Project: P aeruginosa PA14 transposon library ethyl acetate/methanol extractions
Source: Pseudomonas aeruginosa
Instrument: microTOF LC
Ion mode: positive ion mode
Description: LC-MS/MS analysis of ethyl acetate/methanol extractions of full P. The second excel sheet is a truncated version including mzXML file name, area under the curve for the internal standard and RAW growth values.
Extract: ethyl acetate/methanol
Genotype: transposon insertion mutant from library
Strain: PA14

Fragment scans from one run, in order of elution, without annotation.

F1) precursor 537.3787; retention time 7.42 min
144.0176[594], 252.1348[594], 265.1010[594]
283.2630[813], 307.1106[594], 369.1998[625]
375.3042[656], 419.2463[750], 420.2258[656]
497.2848[875], 498.2766[719], 506.3768[750]
520.3713[719], 520.4730[1000], 535.3116[562]

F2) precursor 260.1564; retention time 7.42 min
130.1122[42], 133.0515[44], 146.0588[196]
147.0663[291], 148.0693[62], 155.0924[47]
159.0662[242], 160.0692[73], 162.0511[76]
172.0715[80], 174.0513[47], 175.0609[1000]
176.0646[278], 177.0705[62], 184.0680[53]
186.0643[184], 188.0680[415], 189.0797[124]
200.0693[42], 202.0962[47], 214.1131[47]
217.1457[60], 230.1176[42], 258.1521[156]

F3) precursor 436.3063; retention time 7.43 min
191.1130[1000], 351.2283[618], 365.1857[559]
380.2426[735], 381.2722[883], 393.2209[559]
406.2707[765], 419.3769[559], 420.2915[618]

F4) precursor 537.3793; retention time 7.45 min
145.0062[78], 226.1224[61], 287.1385[71]
308.1393[78], 309.1023[68], 320.2281[87]
324.3131[129], 363.1712[165], 369.1959[252]
370.2040[58], 386.1497[87], 420.2334[61]
427.4040[74], 441.2206[71], 446.3752[78]
497.2781[1000], 498.2786[447], 512.6071[81]
513.9356[68], 535.3220[104]

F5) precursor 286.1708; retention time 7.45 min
129.0602[42], 132.0388[37], 146.0587[212]
147.0654[105], 158.0603[105], 159.0671[40]
162.0544[63], 171.0663[25], 172.0652[44]
174.0529[76], 175.0606[614], 176.0652[64]
183.0750[38], 184.0772[90], 186.0535[1000]
187.0550[102], 188.0713[239], 189.0830[36]
190.0835[23], 198.0856[145], 200.0702[31]
201.0758[82], 202.0840[74], 203.0761[35]
205.0885[33], 211.1297[24], 215.0937[32]
216.0951[51], 226.1224[27], 230.0984[33]
284.1973[37], 284.3478[35]

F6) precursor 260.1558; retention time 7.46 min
118.0597[62], 130.0614[95], 146.0613[237]
147.0650[342], 159.0616[59], 160.0726[102]
163.0508[72], 172.0722[99], 174.0555[332]
175.0615[1000], 176.0706[181], 185.0726[122]
186.0531[273], 187.0463[102], 188.0705[428]
202.0839[92], 203.0943[66], 228.1302[99]
232.1139[82], 257.3029[82], 258.1477[224]

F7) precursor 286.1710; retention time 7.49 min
122.1040[63], 128.0415[49], 146.0569[331]
147.0709[63], 159.0632[205], 161.0445[49]
162.0597[59], 168.0786[55], 171.0918[44]
172.0853[46], 173.0818[42], 174.0490[110]
175.0635[650], 176.0716[101], 182.0247[67]
184.0843[67], 186.0554[1000], 187.0512[133]
188.0691[363], 189.0771[141], 193.0660[53]
198.9827[40], 200.0679[156], 201.0805[129]
202.0804[55], 214.0951[40], 215.1036[59]
216.1050[57], 230.1220[67], 240.1362[34]
270.1906[55], 284.1809[110], 284.3270[70]

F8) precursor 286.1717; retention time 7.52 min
104.0417[51], 135.0662[40], 146.0572[301]
147.0706[73], 158.0645[66], 159.0707[44]
160.0692[57], 172.0931[42], 174.0518[47]
175.0613[719], 176.0654[188], 184.0766[93]
186.0521[1000], 187.0513[113], 188.0672[131]
189.0893[35], 190.0746[71], 199.0629[35]
200.0677[95], 202.0839[130], 214.0857[49]
216.1043[40], 272.1947[35]

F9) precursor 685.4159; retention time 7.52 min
173.0729[694], 260.1632[722], 440.2148[1000]
441.2050[528], 496.2723[611], 610.3731[861]
643.2674[444], 645.3331[694], 683.4565[500]

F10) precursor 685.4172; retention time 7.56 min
148.0776[477], 266.9941[455], 384.1242[477]
439.1939[296], 445.2729[818], 495.2806[1000]
496.2704[886], 497.2971[455], 538.3969[568]
551.3413[523], 645.4637[455], 682.4482[546]
683.4685[818], 683.6088[477]

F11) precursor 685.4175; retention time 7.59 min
201.1748[400], 241.0769[418], 327.2151[345]
336.1771[436], 360.3087[618], 364.7751[400]
402.2758[436], 407.3416[636], 428.1459[364]
439.2031[382], 495.2620[836], 496.2705[382]
497.2652[418], 552.3300[1000], 553.3380[746]
609.4141[763], 610.4418[364], 664.4600[436]
665.4578[436], 681.3775[327], 682.5992[564]

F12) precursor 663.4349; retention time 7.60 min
251.0351[54], 251.1260[76], 252.0764[59]
260.1554[49], 289.2836[49], 327.0784[285]
328.0920[52], 363.1941[61], 383.1368[472]
384.1514[86], 439.1959[260], 440.2124[96]
495.2712[985], 496.2712[118], 497.2714[54]
551.3329[1000], 552.3276[305], 553.3315[71]
554.3928[57], 607.3936[273], 608.4078[172]
608.7264[79], 660.4849[47], 661.4690[44]
661.6321[47], 663.4415[52]

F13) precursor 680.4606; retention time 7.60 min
219.1719[101], 221.1581[53], 239.0917[64]
307.1134[66], 327.0782[66], 329.0857[85]
363.1941[56], 381.1215[72], 383.1369[117]
384.1514[56], 439.2063[661], 440.2087[114]
441.2284[42], 457.9541[50], 495.2663[1000]
496.2929[167], 497.2487[34], 537.4094[74]
551.3289[806], 552.3350[310], 553.3472[103]
583.2849[53], 586.3832[53], 586.8618[53]
603.4537[66], 607.3907[767], 608.3926[276]
609.3831[103], 622.1992[61], 663.4564[483]
664.4531[149], 677.4013[80], 678.4515[40]

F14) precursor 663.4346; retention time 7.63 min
251.0439[50], 273.7755[45], 307.1005[39]
328.2519[31], 383.1404[234], 384.1269[87]
385.1494[39], 439.2036[504], 440.2096[121]
479.3108[31], 495.2629[1000], 496.2628[470]
497.2763[27], 551.3238[847], 552.3330[192]
553.3303[50], 562.7751[34], 569.3528[31]
607.2614[35], 607.3885[238], 608.4080[53]
609.3838[53], 610.4070[31], 661.4482[48]

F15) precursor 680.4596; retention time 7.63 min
269.0186[62], 327.0819[98], 383.1409[339]
384.1400[133], 439.2047[743], 440.2009[359]
449.1957[53], 455.2956[89], 495.2633[1000]
496.2709[359], 497.2841[53], 511.5989[44]
551.3225[709], 552.3334[240], 553.3282[40]
607.3906[872], 608.3892[217], 608.6102[49]
609.3995[100], 635.9286[44], 638.9058[55]
663.4543[310], 664.4548[153], 665.5015[35]
677.4032[53], 677.5903[33], 678.4080[71]

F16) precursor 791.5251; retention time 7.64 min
117.1200[54], 122.0941[140], 124.1055[57]
129.1007[1000], 129.9563[49], 130.1019[119]
130.1590[645], 131.1618[96], 149.1266[78]
334.2497[75], 345.2465[70], 396.4649[67]
497.2545[52], 537.4213[75], 552.3181[83]
554.3690[60], 608.3772[75], 663.4290[44]
685.4343[41], 789.8796[54]

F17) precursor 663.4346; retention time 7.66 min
147.1169[42], 169.0465[45], 251.0633[25]
279.0628[33], 307.1117[34], 327.0737[96]
328.0747[76], 329.0714[46], 383.1359[231]
384.1353[56], 439.2005[459], 440.0873[18]
440.2089[121], 495.2619[1000], 496.2654[245]
498.2058[39], 551.3244[673], 552.3273[176]
553.3457[38], 554.3673[30], 606.7414[29]
607.3878[257], 608.4000[96], 617.4175[28]
627.3243[55], 661.6594[29]

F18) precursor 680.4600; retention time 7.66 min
139.0736[72], 154.0940[61], 226.1321[59]
311.1791[49], 327.0736[55], 383.1324[106]
384.1386[47], 439.0758[74], 439.2039[608]
440.2078[263], 441.1921[44], 495.2618[1000]
496.2645[237], 497.2815[66], 538.9428[70]
551.3267[758], 552.3404[235], 553.3238[38]
554.3373[44], 555.3132[59], 564.4985[40]
607.3906[659], 608.3951[328], 609.4045[55]
610.3997[30], 632.4012[40], 663.4445[172]
664.4390[121], 665.4641[49], 677.3967[81]
678.4005[44]

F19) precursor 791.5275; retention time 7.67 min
73.0303[47], 124.0838[181], 125.0869[89]
129.1012[1000], 130.1028[130], 130.1570[521]
131.1582[98], 327.0971[49], 334.2317[43]
440.1885[60], 495.2651[49], 496.2870[43]
551.2891[81], 552.3281[45], 609.3978[43]
610.3895[67], 685.4323[114], 686.4235[40]
791.5300[54]

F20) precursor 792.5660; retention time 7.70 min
74.1021[63], 129.1020[754], 129.9893[87]
130.1598[1000], 131.1590[106], 133.1035[66]
199.0819[56], 260.1645[87], 265.2060[82]
334.2444[201], 336.2574[79], 452.2273[74]
495.2670[77], 537.4070[58], 685.4241[167]
734.5269[53], 789.5578[58], 790.6205[42]
792.5697[50]

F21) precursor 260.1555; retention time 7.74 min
81.0733[152], 146.0605[304], 158.0605[208]
174.0481[296], 175.0653[1000], 176.0637[368]
177.0547[232], 186.0525[184], 188.0734[184]

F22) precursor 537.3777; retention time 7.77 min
85.0990[1000], 93.0680[800], 367.2246[700]
369.1972[800], 371.2307[834], 399.1733[933]
472.3591[667], 494.3880[834], 498.3928[667]
512.3783[834], 513.3599[800], 534.5148[933]

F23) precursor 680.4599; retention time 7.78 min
83.0826[141], 123.1135[67], 184.8914[97]
286.1792[77], 327.0753[64], 383.1405[284]
439.2010[311], 440.2155[261], 493.5380[70]
495.2650[836], 495.7211[74], 496.2707[411]
551.3290[1000], 552.3372[251], 553.3414[201]
574.3572[80], 607.3934[639], 608.3939[247]
608.8653[84], 609.3979[47], 609.6677[70]
632.3979[80], 663.4570[341], 664.4766[84]
665.4878[64], 677.4278[100]

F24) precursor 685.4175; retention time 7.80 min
143.0873[583], 225.0522[972], 252.0563[917]
285.0064[695], 301.0557[528], 327.0884[611]
338.3195[639], 384.1451[639], 441.2094[556]
495.2695[667], 496.2698[361], 497.2778[722]
498.2672[556], 552.3480[695], 553.3221[1000]
608.3787[695], 615.5870[750], 619.3568[750]
620.5312[750], 646.7315[667], 669.2289[556]
671.7708[1000], 681.9695[389], 682.4270[667]
683.4451[750]

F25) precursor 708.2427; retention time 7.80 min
265.1013[36], 279.1186[60], 299.0223[54]
301.0115[28], 315.0254[40], 317.0296[45]
333.0542[51], 337.1246[25], 363.0607[30]
383.0889[77], 384.0791[26], 385.0799[43]
399.0864[36], 405.0075[26], 417.0972[41]
433.1170[47], 435.1116[45], 477.1574[59]
508.5356[27], 595.1369[41], 607.3876[59]
635.1866[38], 637.8145[27], 651.2133[161]
652.2101[28], 653.2039[107], 654.2097[47]
663.4536[30], 667.2410[1000], 668.2443[306]
669.2373[279], 670.2382[165], 671.2158[39]
685.2596[60], 686.2469[31], 687.2498[26]

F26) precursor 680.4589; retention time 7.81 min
179.0967[89], 195.1008[93], 273.2184[82]
327.0769[97], 351.3512[97], 363.1646[121]
383.1322[451], 384.1447[82], 439.2062[583]
440.2115[89], 495.2697[1000], 496.2806[175]
497.2798[74], 533.8102[171], 551.3255[879]
552.3355[335], 553.3516[198], 554.3572[144]
607.3893[961], 608.3900[475], 631.4002[51]
633.3631[74], 663.4512[432], 664.4583[144]
665.4655[148], 677.4097[218], 678.4059[74]

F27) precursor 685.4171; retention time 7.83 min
163.1505[623], 178.1176[680], 208.1054[510]
260.1667[396], 271.2002[528], 328.0664[510]
383.1375[510], 392.2156[434], 439.2082[831]
440.2050[528], 442.2102[510], 495.2548[1000]
497.2775[604], 553.3372[736], 607.4085[491]
608.3986[585], 609.3895[585], 673.8068[736]
683.5375[264]

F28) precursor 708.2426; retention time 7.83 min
213.1191[38], 223.0589[66], 229.0582[44]
271.0847[66], 289.2197[36], 293.0107[42]
299.0331[86], 301.0205[47], 315.0537[44]
317.0444[74], 321.1617[40], 333.0581[95]
343.0149[35], 349.3361[35], 383.0794[159]
399.0827[65], 415.1198[109], 419.0952[38]
433.1171[78], 440.2073[40], 481.0648[43]
551.3284[36], 589.2910[56], 613.1917[46]
629.1853[52], 651.2152[177], 653.2150[147]
667.2407[1000], 668.2432[394], 669.2426[592]
670.2363[94], 671.2231[43], 672.2950[38]
685.2498[130], 686.2598[48], 687.2291[51]

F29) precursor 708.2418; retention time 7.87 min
124.9386[53], 215.1501[58], 223.0453[68]
241.1864[62], 244.9727[53], 260.1766[56]
279.1172[78], 281.1461[49], 290.9236[64]
302.0082[53], 317.0488[86], 318.0284[78]
319.0320[93], 333.0715[121], 335.0658[89]
385.0649[68], 403.1465[51], 419.1337[53]
434.1425[53], 435.1259[128], 461.0843[113]
495.2706[132], 498.0831[56], 503.2176[56]
597.1457[53], 607.4145[56], 608.3819[119]
611.1679[89], 637.1702[56], 651.2110[173]
653.2053[62], 667.2449[1000], 668.2434[321]
669.2392[399], 670.2294[125], 685.2418[93]

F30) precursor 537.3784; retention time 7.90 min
172.1200[903], 188.0257[1000], 314.1010[677]
320.1398[968], 363.7899[774], 369.2079[742]
405.2219[645], 441.3032[935], 493.3847[903]
497.2718[613], 525.4927[871], 533.8546[806]
